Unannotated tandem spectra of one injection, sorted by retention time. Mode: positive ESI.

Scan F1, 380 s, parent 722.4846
strong (>30%): 685.4340 686.4346
medium (5-30%): 607.3946 663.4594 664.4550
weak (<5%): 175.9687 190.9050 295.9615 439.2057 551.3362 552.3279 608.4186 663.5316 665.4458

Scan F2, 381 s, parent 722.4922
strong (>30%): 685.4374 686.4360
medium (5-30%): 551.3276 663.4632 685.3403
weak (<5%): 149.0449 315.0296 495.2686 512.6794 552.3310 607.3925 607.6143 664.4629 686.3376

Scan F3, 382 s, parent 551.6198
strong (>30%): 82.9441 135.1224 190.9003 213.9588 248.8934 298.3611 299.3574 306.0771 323.1274 384.7440 421.7635 462.9906 489.4786 514.3407

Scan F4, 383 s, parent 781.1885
strong (>30%): 781.1904
medium (5-30%): 184.0748 297.0799 372.0983 431.0883
weak (<5%): 94.0696 184.8866 267.0041 359.0735 373.1003 374.0889 447.1158 465.1458 474.6653

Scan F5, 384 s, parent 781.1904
strong (>30%): 781.1887
medium (5-30%): 356.0761 357.0754 371.0992 372.0983 373.0953
weak (<5%): 80.9457 224.0603 300.0649 342.7733 374.0952 430.0903 446.1181 503.1041

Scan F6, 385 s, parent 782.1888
strong (>30%): 782.1870
medium (5-30%): 80.9494 124.0898 184.0753 292.9844 299.0619 355.0750 357.0881 371.0835 373.1057 402.7467 463.1337 508.8720 663.4527

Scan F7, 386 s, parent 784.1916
strong (>30%): 781.1902 782.1885
medium (5-30%): 122.0968 184.0721 256.8147 363.2236 450.7257 495.2784 615.4512 627.4263 647.5665 663.4626 781.1325 784.1933

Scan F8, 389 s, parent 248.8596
strong (>30%): 124.0853
medium (5-30%): 80.9461 115.9630 125.0869 148.0857 155.0150 174.9058 189.1169 206.1449
weak (<5%): 127.1563

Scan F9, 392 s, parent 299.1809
strong (>30%): 299.1837
medium (5-30%): 90.9767 184.8894 186.2178 238.0035 297.2135
weak (<5%): 163.9082 253.1673 276.2181

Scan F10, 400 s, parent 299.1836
strong (>30%): 299.1855
medium (5-30%): 163.0017 164.0345 184.8839 186.2203 213.1395 240.2727 282.2851

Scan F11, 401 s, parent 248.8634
strong (>30%): 80.9475 124.0882
medium (5-30%): 82.9468 90.9799 137.0928 148.0817 165.1118 190.1170 247.1720
weak (<5%): 125.0857 126.0309

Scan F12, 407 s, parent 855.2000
strong (>30%): 355.0605 371.1038 855.1999
medium (5-30%): 223.0277 299.0730 300.0545 341.0165 357.0703 358.0776 447.1149 501.7873 505.1215 522.6751 699.1028

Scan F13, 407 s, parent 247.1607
strong (>30%): 124.0874
medium (5-30%): 80.9466 125.0900 149.0924 165.1144 189.1129
weak (<5%): 176.1134 207.1368 219.8853 230.1352

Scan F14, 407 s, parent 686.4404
strong (>30%): 686.4384
medium (5-30%): 157.0000 190.9038 204.8412 206.8926 213.1004 214.1492 216.9238 332.8477 484.3865 520.8218 526.6904 594.8016 599.4494

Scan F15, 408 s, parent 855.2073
strong (>30%): 371.0989 855.2101
medium (5-30%): 224.0682 258.8352 281.0547 355.0730 357.0780 372.1065 373.1033 430.0819 431.0708 446.1141 447.1342 505.1105

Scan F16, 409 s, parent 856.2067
strong (>30%): 856.2027
medium (5-30%): 158.9614 190.8983 225.0751 267.9947 281.0507 297.8663 342.7741 356.3291 357.0717 373.1001 446.1168 686.4391 839.2378

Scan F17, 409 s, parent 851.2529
strong (>30%): 223.0645 285.0116 355.0704 357.0683 371.0988 429.0940 445.1229
medium (5-30%): 158.9621 299.0691 356.0675 373.0760 389.1200 446.1199 503.1156

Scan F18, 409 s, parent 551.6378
strong (>30%): 80.9473 551.6343
medium (5-30%): 179.1376 187.0404 212.0422 218.9222 286.9527 300.8027 320.9751 375.3733 381.2952 394.7798 515.4468 549.4713

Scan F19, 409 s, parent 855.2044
strong (>30%): 855.1978
medium (5-30%): 167.0548 175.0355 285.0101 321.2036 364.7803 372.1170 432.0818 446.1494 457.9689 657.3809 687.3796 749.6273 852.2543

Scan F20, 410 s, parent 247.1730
strong (>30%): 124.0875
medium (5-30%): 80.9486 83.0602 125.0845 148.0863 181.9730 188.9922 189.1160 206.1412 247.1706
weak (<5%): 190.1223

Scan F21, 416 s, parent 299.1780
strong (>30%): 299.1805
medium (5-30%): 90.9589 184.8884 223.0052 242.8567 253.1869
weak (<5%): 232.9008

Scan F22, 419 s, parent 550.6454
strong (>30%): 80.9469 162.9035 175.9466 203.0990 216.9214 218.9202 259.8899 267.1050 294.3124 310.9075 356.9204 386.2268 468.9835 534.9798

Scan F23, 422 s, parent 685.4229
strong (>30%): 90.9768 178.8389 190.9045 219.9285 257.9797 326.8008 378.9066 424.8236 458.6949 459.3726 538.9797 640.9113 643.4573 683.4198

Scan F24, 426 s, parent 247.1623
strong (>30%): 124.0856
medium (5-30%): 80.9478 165.1122 222.9686
weak (<5%): 124.0499 148.0867 161.0212 164.9598 166.1067 183.0429 189.1059 203.1033 205.9892 206.1391

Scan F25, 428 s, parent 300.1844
strong (>30%): 90.9784 158.9677 185.8869 253.1736 298.3469 300.1837
medium (5-30%): 186.2178 269.1122

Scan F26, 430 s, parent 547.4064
strong (>30%): 175.9519 190.9020 193.0177 216.9263 226.9504 299.1133 299.3560 305.1400 306.1465 342.8713 419.3199 505.0865 545.3835 547.4034

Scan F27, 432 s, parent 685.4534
strong (>30%): 200.9539 216.9211 224.8633 233.9149 242.8480 265.2668 310.8040 314.8735 322.8349 333.0104 342.0279 352.9038 647.7628 683.4407

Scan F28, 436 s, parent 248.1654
strong (>30%): 124.0860
medium (5-30%): 80.9478 125.0873 206.1410
weak (<5%): 81.0069 123.9139 126.0946 132.9868 148.0864 189.1068 210.9946 223.8568

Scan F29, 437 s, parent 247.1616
strong (>30%): 124.0861
medium (5-30%): 125.0921 206.1444
weak (<5%): 80.9476 120.9739 128.9629 131.0606 135.9690 148.0899 149.0901 164.9568 165.1137 217.8846 235.9038

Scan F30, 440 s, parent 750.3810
strong (>30%): 709.3827 710.3861 711.3803 712.3958
medium (5-30%): 159.1165 172.9840 216.9263 280.0142 347.0838 412.7795 624.9292 631.4306 694.3367 709.3177

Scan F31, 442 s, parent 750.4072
strong (>30%): 709.3795 710.3840
medium (5-30%): 693.3555 694.3621 711.3729 712.3724
weak (<5%): 190.9006 235.8790 567.0978 654.3205 695.3275 695.3943 710.3112 710.6022

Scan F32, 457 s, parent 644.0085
strong (>30%): 644.0117
medium (5-30%): 156.9915 262.8800 288.9500 373.6701 393.8039 437.9817 466.7138 526.6929 557.6734 576.6935 582.7094 584.7443 635.9880

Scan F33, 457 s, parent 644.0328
strong (>30%): 644.0343
medium (5-30%): 176.9834 192.9164 200.8750 411.8149 430.2416 527.2158 555.7104 560.7272 568.6963 587.5681 598.1458 599.0643 630.7414

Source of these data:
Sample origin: Homo sapiens
Instrument: maXis
Preparation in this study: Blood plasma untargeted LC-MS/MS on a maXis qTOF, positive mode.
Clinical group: before antibiotics
Method: LC-MS/MS positive mode maXis
Treatment: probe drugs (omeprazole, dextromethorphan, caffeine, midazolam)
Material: blood plasma
Time: 120 min after dosing
Dataset: INN - Drug Metabolism Blood
